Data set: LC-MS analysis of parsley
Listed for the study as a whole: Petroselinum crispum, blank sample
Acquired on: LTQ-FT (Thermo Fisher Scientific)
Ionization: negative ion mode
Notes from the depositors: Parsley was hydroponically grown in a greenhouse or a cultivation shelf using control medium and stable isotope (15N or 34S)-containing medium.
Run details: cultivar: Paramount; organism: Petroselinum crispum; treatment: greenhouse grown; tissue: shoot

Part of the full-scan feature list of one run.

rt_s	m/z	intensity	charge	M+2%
812	841.135	2.0e4	-	-
812	613.696	2.0e4	-	-
812	480.495	2.0e4	-	-
812	483.075	2.0e4	-	-
812	966.130	1.9e4	-	-
812	565.162	1.9e4	-	-
812	479.855	1.9e4	-	-
812	371.119	1.9e4	-	-
812	920.819	1.8e4	-	-
812	561.638	1.8e4	-	-
812	671.970	1.8e4	-	-
812	562.516	1.8e4	-	-
812	381.041	1.8e4	-	-
814	612.652	5.2e4	-	-
814	750.211	5.1e4	-	-
814	481.138	3.3e4	-	-
814	518.841	2.8e4	-	-
814	849.988	2.7e4	-	-
814	1348.937	2.4e4	-	-
814	518.468	2.4e4	-	-
814	1354.012	2.4e4	-	-
814	510.999	2.4e4	-	-
814	615.796	2.2e4	-	-
814	383.125	2.0e4	-	-
814	1343.901	1.9e4	-	-
814	840.153	1.8e4	-	-
814	502.277	1.8e4	-	-
816	665.214	6.8e4	1	19
816	605.156	5.1e4	1	-
818	421.075	8.4e4	1	-
818	526.213	5.1e4	-	-
818	581.603	5.1e4	-	-
818	650.024	4.1e4	-	-
818	179.056	2.8e4	-	-
818	442.021	1.9e4	-	-
818	723.219	1.9e4	-	-
818	789.302	1.9e4	-	-
823	486.146	3.8e4	-	-
823	581.576	3.2e4	-	-
823	637.219	2.9e4	-	-
823	545.172	1.9e4	-	-
823	526.180	1.9e4	-	-
824	371.120	8.5e4	1	-
824	179.056	7.5e4	1	-
824	179.056	6.8e4	1	-
824	751.191	4.5e4	-	-
824	612.189	3.9e4	-	-
824	409.075	3.3e4	-	-
824	863.287	3.1e4	-	-
824	1093.305	2.6e4	-	-
824	373.135	2.4e4	-	-
824	828.260	2.4e4	1	-
827	439.076	5.2e4	-	-
827	697.239	2.5e4	-	-
828	489.183	6.6e4	1	-
828	387.114	6.2e4	-	-
828	439.086	4.9e4	1	-
828	404.105	2.9e4	-	-
828	519.193	2.1e4	-	-
830	341.109	5.5e4	-	-
832	893.297	9.3e4	1	-
832	799.211	7.4e4	1	-
832	609.188	6.5e4	-	-
832	806.255	5.7e4	-	-
832	210.070	4.3e4	-	-
832	267.072	3.5e4	-	-
832	353.109	2.6e4	-	-
832	850.029	2.1e4	-	-
832	1004.577	2.1e4	-	-
832	205.036	1.9e4	-	-
834	537.204	9.3e4	-	-
834	457.097	7.6e4	-	-
834	563.183	7.1e4	1	-
834	401.093	6.8e4	-	-
834	433.120	4.6e4	-	-
834	771.240	4.5e4	-	-
834	857.277	3.3e4	-	-
834	477.146	3.3e4	-	-
834	576.214	2.3e4	-	-
834	566.157	2.3e4	-	-
834	711.219	2.1e4	-	-
834	849.307	1.9e4	-	-
836	813.250	7.5e4	1	-
836	601.129	6.8e4	1	-
836	945.292	6.7e4	-	-
836	581.609	5.0e4	-	-
836	526.218	4.6e4	-	-
836	650.032	4.1e4	-	-
836	613.917	3.6e4	-	-
836	736.698	3.2e4	-	-
836	535.188	3.2e4	-	-
836	389.130	3.1e4	-	-
836	690.656	3.0e4	-	-
836	1105.031	2.6e4	-	-
836	552.529	2.6e4	-	-
836	383.083	2.4e4	-	-
836	579.178	2.2e4	-	-
836	741.230	2.2e4	-	-
836	653.214	2.0e4	-	-
836	409.281	1.8e4	-	-
